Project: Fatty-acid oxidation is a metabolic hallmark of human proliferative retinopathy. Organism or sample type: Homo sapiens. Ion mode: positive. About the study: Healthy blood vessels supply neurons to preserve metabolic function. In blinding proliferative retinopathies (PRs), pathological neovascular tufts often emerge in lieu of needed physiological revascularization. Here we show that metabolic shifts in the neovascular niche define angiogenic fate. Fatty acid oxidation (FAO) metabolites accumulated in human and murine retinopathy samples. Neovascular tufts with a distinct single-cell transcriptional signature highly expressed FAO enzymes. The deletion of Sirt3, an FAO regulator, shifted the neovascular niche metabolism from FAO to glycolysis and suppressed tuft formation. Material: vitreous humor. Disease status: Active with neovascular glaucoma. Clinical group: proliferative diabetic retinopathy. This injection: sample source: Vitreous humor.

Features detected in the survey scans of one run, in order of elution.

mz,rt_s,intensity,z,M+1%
442.796,462,5.5e5,1,5
104.070,462,5.1e5,1,5
526.757,462,4.4e5,1,7
358.834,462,3.8e5,-,-
374.808,462,3.0e5,-,-
212.852,462,2.6e5,-,-
294.843,462,1.7e5,-,-
210.882,462,1.6e5,-,-
233.078,462,1.3e5,-,-
360.833,462,1.2e5,-,-
610.719,462,1.1e5,-,-
268.855,462,1.0e5,-,-
255.063,462,1.0e5,-,-
166.951,462,9.7e4,-,-
363.900,463,3.7e5,1,10
510.783,463,2.0e5,-,-
126.921,463,1.3e5,-,-
277.105,463,1.1e5,-,-
376.807,463,1.1e5,-,-
79.990,463,9.5e4,-,-
179.982,463,1.1e6,1,5
102.055,463,7.1e5,1,4
279.939,463,4.2e5,1,5
349.884,463,3.6e5,-,-
265.923,463,3.5e5,-,-
347.926,463,2.7e5,-,-
321.131,463,1.3e5,-,-
112.896,463,1.1e5,-,-
74.060,464,1.1e6,1,4
180.003,464,6.7e5,-,-
104.071,464,5.7e5,1,4
562.327,464,1.7e5,1,35
351.882,464,9.2e4,-,-
167.074,464,4.3e5,1,8
88.039,464,3.0e5,-,-
333.910,464,2.2e5,-,-
165.988,465,8.1e5,-,-
205.998,465,1.4e5,-,-
150.014,465,1.1e5,-,-
217.107,466,5.8e5,-,-
88.112,466,1.8e5,-,-
84.081,466,1.8e5,-,-
131.090,466,1.2e5,-,-
317.936,466,9.9e4,-,-
141.000,467,7.6e5,1,7
331.952,467,1.0e5,-,-
118.065,467,6.6e5,-,-
149.023,468,5.6e5,-,-
246.089,468,2.1e5,1,13
208.133,468,9.5e5,1,11
150.077,468,2.2e5,-,-
115.087,468,1.6e5,-,-
304.102,469,2.2e5,1,13
188.068,469,1.7e5,-,-
262.084,469,1.1e6,1,11
150.112,469,6.7e5,1,6
172.094,469,2.2e5,-,-
104.107,469,1.4e5,-,-
174.938,469,1.0e5,-,-
83.060,470,6.0e5,-,-
224.128,470,5.1e5,1,11
164.128,470,2.5e5,-,-
134.019,470,8.2e5,-,-
123.055,470,3.5e5,-,-
255.097,470,2.7e5,1,12
194.121,470,9.8e4,-,-
249.928,470,8.9e4,-,-
167.965,471,5.5e5,-,-
301.942,471,5.1e5,1,6
317.915,471,2.7e5,-,-
534.296,471,2.3e5,1,28
233.954,471,1.0e5,-,-
149.993,471,1.6e6,1,3
360.958,471,2.9e5,1,9
276.996,471,2.4e5,-,-
86.060,471,1.4e5,-,-
292.970,471,1.0e5,-,-
524.001,471,9.3e4,-,-
344.984,472,1.0e6,1,7
388.026,472,2.5e5,-,-
496.340,472,2.1e5,1,31
619.057,472,1.0e5,-,-
134.019,472,1.8e6,1,3
329.010,472,1.2e6,1,8
372.052,472,4.0e5,1,7
261.022,472,3.1e5,-,-
245.049,472,2.6e5,-,-
508.027,472,1.2e5,-,-
166.970,472,1.0e5,-,-
518.322,472,9.2e4,-,-
440.040,472,9.2e4,-,-
424.065,472,8.9e4,-,-
313.036,473,7.2e5,1,8
285.968,473,5.1e5,1,7
356.078,473,3.3e5,1,10
214.084,473,9.3e4,-,-
269.994,474,3.8e5,1,6
228.196,474,1.8e5,-,-
245.053,474,3.1e5,1,8
121.105,475,1.4e5,-,-
